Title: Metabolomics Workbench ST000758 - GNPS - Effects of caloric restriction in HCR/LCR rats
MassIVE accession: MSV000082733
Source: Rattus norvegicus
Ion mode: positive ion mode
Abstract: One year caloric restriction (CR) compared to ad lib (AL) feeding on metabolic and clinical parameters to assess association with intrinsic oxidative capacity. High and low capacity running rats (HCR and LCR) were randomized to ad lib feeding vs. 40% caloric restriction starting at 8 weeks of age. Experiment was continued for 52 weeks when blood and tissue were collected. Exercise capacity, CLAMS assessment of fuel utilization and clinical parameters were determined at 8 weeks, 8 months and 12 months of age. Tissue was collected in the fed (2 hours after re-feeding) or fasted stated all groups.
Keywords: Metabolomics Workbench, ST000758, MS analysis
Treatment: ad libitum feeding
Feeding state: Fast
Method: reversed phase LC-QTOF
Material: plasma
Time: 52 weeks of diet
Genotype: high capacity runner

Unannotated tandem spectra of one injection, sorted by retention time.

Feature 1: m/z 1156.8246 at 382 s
# dominant [>50%]
1156.823
# major [20-50%]
758.569 759.573
# minor [5-20%]
760.572 784.583 785.586
# trace [<5%]
184.074 761.583 782.563 786.576

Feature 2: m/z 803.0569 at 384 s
# dominant [>50%]
803.051
# major [20-50%]
369.351
# minor [5-20%]
184.073 370.356 478.332 502.326 579.527 784.585 785.583
# trace [<5%]
526.331

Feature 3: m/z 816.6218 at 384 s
# dominant [>50%]
758.567
# major [20-50%]
816.617
# minor [5-20%]
184.073

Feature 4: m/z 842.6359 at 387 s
# dominant [>50%]
784.584
# major [20-50%]
842.633
# minor [5-20%]
184.073

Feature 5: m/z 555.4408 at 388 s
# dominant [>50%]
369.352
# major [20-50%]
555.435
# minor [5-20%]
170.082 189.161 287.278 370.354 393.359 523.410 538.423 538.460

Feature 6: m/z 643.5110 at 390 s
# dominant [>50%]
369.352 398.389
# major [20-50%]
275.093 370.348 370.360 626.479
# minor [5-20%]
85.042 147.114 161.135 583.481

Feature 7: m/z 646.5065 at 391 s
# dominant [>50%]
369.352 646.506
# minor [5-20%]
383.372 397.383 569.439 611.450 611.482 628.603
# trace [<5%]
59.064

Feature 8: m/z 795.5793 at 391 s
# dominant [>50%]
579.533 795.588
# minor [5-20%]
778.555
# trace [<5%]
784.583

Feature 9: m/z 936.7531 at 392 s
# dominant [>50%]
936.746
# major [20-50%]
883.698
# minor [5-20%]
589.482 627.463 759.575 783.615 801.617 865.695 901.714
# trace [<5%]
761.594

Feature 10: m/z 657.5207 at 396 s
# dominant [>50%]
237.079 238.078 289.103 369.350 383.340 622.540
# major [20-50%]
370.354 592.378 608.156 639.482

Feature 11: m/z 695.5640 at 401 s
# dominant [>50%]
383.331
# major [20-50%]
677.548
# minor [5-20%]
580.538 695.554
# trace [<5%]
384.335

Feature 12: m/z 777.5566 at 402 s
# dominant [>50%]
760.581
# major [20-50%]
184.073
# minor [5-20%]
370.357 742.563 761.599 772.588
# trace [<5%]
369.354

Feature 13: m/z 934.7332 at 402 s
# dominant [>50%]
934.732
# major [20-50%]
605.476 643.455 881.686 899.700
# minor [5-20%]
293.212 589.482 775.570
# trace [<5%]
545.382 799.604

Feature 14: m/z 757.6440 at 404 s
# dominant [>50%]
184.073 369.351 370.355
# minor [5-20%]
335.221 686.555 704.568 722.577
# trace [<5%]
317.212 336.224

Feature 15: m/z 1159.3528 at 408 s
# dominant [>50%]
1159.343
# minor [5-20%]
760.580 761.585 762.587
# trace [<5%]
184.072 763.593 779.565 780.061 786.592 787.598

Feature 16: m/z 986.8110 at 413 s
# dominant [>50%]
369.351
# major [20-50%]
502.424
# minor [5-20%]
485.399 933.716
# trace [<5%]
810.595 951.718

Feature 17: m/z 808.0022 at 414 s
# dominant [>50%]
786.596 787.600
# major [20-50%]
184.073 788.601
# trace [<5%]
185.076

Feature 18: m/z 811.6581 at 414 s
# dominant [>50%]
184.073
# major [20-50%]
185.076 808.998
# minor [5-20%]
125.000
# trace [<5%]
184.962 525.371

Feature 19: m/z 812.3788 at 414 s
# dominant [>50%]
184.073
# major [20-50%]
185.076
# minor [5-20%]
186.078 809.986

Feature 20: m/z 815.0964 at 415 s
# dominant [>50%]
184.073
# major [20-50%]
185.076 186.077 758.566
# minor [5-20%]
187.080 369.352 759.572 786.599 810.593 812.613

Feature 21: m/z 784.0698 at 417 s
# dominant [>50%]
184.073
# major [20-50%]
369.350
# minor [5-20%]
185.076 370.355 748.592
# trace [<5%]
762.585

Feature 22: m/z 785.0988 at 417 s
# dominant [>50%]
184.073 369.350
# major [20-50%]
370.354
# minor [5-20%]
185.076 383.363 397.378 760.577 782.553 783.567
# trace [<5%]
766.619

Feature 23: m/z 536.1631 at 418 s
# dominant [>50%]
281.051 536.165
# major [20-50%]
415.037 503.107 519.140
# minor [5-20%]
147.066 299.064 326.966 341.019
# trace [<5%]
149.045

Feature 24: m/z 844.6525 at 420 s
# dominant [>50%]
786.598
# major [20-50%]
844.649
# minor [5-20%]
184.073

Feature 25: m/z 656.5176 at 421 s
# dominant [>50%]
369.353 370.357 371.359 397.394 621.488
# major [20-50%]
281.011 285.222 337.274 621.522 638.511

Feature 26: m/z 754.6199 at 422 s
# dominant [>50%]
369.352
# major [20-50%]
719.559
# minor [5-20%]
333.206 351.217 701.546 737.570
# trace [<5%]
370.356

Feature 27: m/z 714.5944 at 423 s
# dominant [>50%]
367.335
# minor [5-20%]
369.352 551.508 661.555 679.554

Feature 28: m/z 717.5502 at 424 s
# dominant [>50%]
717.553
# major [20-50%]
369.351
# minor [5-20%]
184.073 383.331
# trace [<5%]
331.190 349.199 367.342 370.355 699.540 715.284

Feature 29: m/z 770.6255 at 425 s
# dominant [>50%]
369.352
# minor [5-20%]
370.355 383.367 385.210 603.474 735.555 753.550
# trace [<5%]
367.211 703.562 717.555

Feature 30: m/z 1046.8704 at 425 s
# dominant [>50%]
369.352
# major [20-50%]
502.425 527.445 1046.858
# minor [5-20%]
485.398

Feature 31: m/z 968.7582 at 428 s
# dominant [>50%]
915.712 933.715
# major [20-50%]
897.697
# minor [5-20%]
573.486 613.485 659.456 793.598 815.608 833.616 950.707

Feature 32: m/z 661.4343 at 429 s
# dominant [>50%]
661.435
# major [20-50%]
605.372
# minor [5-20%]
383.327 493.246 549.321
# trace [<5%]
369.348 370.356 437.190 493.272 643.543

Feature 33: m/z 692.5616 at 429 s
# dominant [>50%]
692.554
# major [20-50%]
324.216
# minor [5-20%]
369.348
# trace [<5%]
306.202 370.358 395.279 421.293 573.490 605.368 674.554

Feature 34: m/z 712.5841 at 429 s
# dominant [>50%]
367.336 369.352 712.574
# minor [5-20%]
309.203 383.328 384.342 385.338 652.523 677.553 695.565

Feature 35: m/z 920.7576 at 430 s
# dominant [>50%]
867.702 920.748
# major [20-50%]
534.523 767.619 849.686 860.566 885.711
# minor [5-20%]
611.466 753.599 785.621

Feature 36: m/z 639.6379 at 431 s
# dominant [>50%]
639.640
# major [20-50%]
88.114 534.522 622.315
# minor [5-20%]
264.269 509.178 510.181 552.529 566.355 622.409

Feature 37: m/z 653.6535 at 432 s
# dominant [>50%]
102.128 653.651
# minor [5-20%]
147.121 265.269 370.361 397.385 398.383 536.545 581.753 593.466

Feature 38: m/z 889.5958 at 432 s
# dominant [>50%]
219.174 799.506
# major [20-50%]
362.177 524.266 525.286 579.533 742.440 743.452 872.666
# minor [5-20%]
686.382

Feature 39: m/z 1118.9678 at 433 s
# dominant [>50%]
534.524 552.535
# major [20-50%]
1118.969
# minor [5-20%]
264.267 516.512 574.516
# trace [<5%]
567.441

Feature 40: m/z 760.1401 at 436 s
# dominant [>50%]
184.074
# trace [<5%]
579.527

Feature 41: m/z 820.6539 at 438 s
# dominant [>50%]
762.600
# minor [5-20%]
184.074

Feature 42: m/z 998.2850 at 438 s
# dominant [>50%]
998.287
# minor [5-20%]
355.071 371.101 429.087 445.122 503.114 963.250
# trace [<5%]
281.052 341.019 519.147

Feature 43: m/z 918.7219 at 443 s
# dominant [>50%]
883.698 918.732
# major [20-50%]
589.484 627.456 865.687
# minor [5-20%]
573.484 605.476 761.589 783.612 801.625

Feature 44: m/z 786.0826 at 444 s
# dominant [>50%]
184.073

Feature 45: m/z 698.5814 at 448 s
# dominant [>50%]
367.336
# major [20-50%]
369.352 698.575
# minor [5-20%]
370.354 383.331 663.551
# trace [<5%]
385.343

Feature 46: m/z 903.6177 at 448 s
# dominant [>50%]
850.696
# major [20-50%]
219.175 799.516 816.637 885.679
# minor [5-20%]
369.347 581.352 686.377 743.433 743.460

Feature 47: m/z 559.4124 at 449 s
# dominant [>50%]
559.414
# minor [5-20%]
191.069 398.388 524.482
# trace [<5%]
149.134 175.147 257.222 286.251 370.357 397.384

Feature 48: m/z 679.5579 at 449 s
# dominant [>50%]
679.550
# major [20-50%]
369.355 661.543
# minor [5-20%]
370.356 371.358 383.335 384.337
# trace [<5%]
311.203 385.349 662.514

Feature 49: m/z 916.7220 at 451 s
# dominant [>50%]
881.682 916.713
# major [20-50%]
643.452 899.693
# minor [5-20%]
277.216 293.212 589.482 605.476
# trace [<5%]
863.673

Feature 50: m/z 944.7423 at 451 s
# dominant [>50%]
944.749
# major [20-50%]
891.701 909.713
# minor [5-20%]
615.495 627.461 631.492 809.632 927.720
# trace [<5%]
599.505 827.638

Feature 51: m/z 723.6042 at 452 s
# dominant [>50%]
367.335 368.339 369.353 370.355 576.507
# major [20-50%]
688.570
# minor [5-20%]
385.340 575.500 582.542 602.521

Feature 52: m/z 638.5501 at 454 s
# dominant [>50%]
638.544
# major [20-50%]
88.114 369.353
# minor [5-20%]
383.366 621.304
# trace [<5%]
283.267 311.293 370.355 603.557 621.331

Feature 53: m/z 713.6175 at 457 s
# dominant [>50%]
369.351 370.354
# major [20-50%]
368.339 678.550 696.560
# minor [5-20%]
293.211 309.208 367.338 495.268 551.330

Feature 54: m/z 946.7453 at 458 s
# dominant [>50%]
946.752
# major [20-50%]
911.724
# minor [5-20%]
617.505 629.482 631.492 893.724
# trace [<5%]
615.502 627.460 875.704 929.691

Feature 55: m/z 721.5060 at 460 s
# dominant [>50%]
721.505
# minor [5-20%]
59.063 369.351 370.354
# trace [<5%]
353.229 371.361 580.536 602.520 668.545 686.554

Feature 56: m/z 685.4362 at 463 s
# dominant [>50%]
685.435
# major [20-50%]
369.350
# trace [<5%]
147.118 161.134 299.201 317.206 367.326 370.356 383.329 667.540

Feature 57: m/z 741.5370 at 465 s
# dominant [>50%]
369.351 370.355 741.540
# minor [5-20%]
319.225 371.358 670.563 688.569 706.582
# trace [<5%]
337.235 338.240

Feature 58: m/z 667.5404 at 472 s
# dominant [>50%]
369.353 667.538
# minor [5-20%]
233.226 299.201
# trace [<5%]
161.136 243.221 247.245

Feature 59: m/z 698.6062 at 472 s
# dominant [>50%]
367.336 369.351 698.597
# minor [5-20%]
295.228 330.208 645.560 663.566
# trace [<5%]
147.117 370.357

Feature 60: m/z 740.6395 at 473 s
# dominant [>50%]
369.351 370.355
# major [20-50%]
371.358
# minor [5-20%]
337.231 687.569 705.575 723.584
# trace [<5%]
317.211 319.224
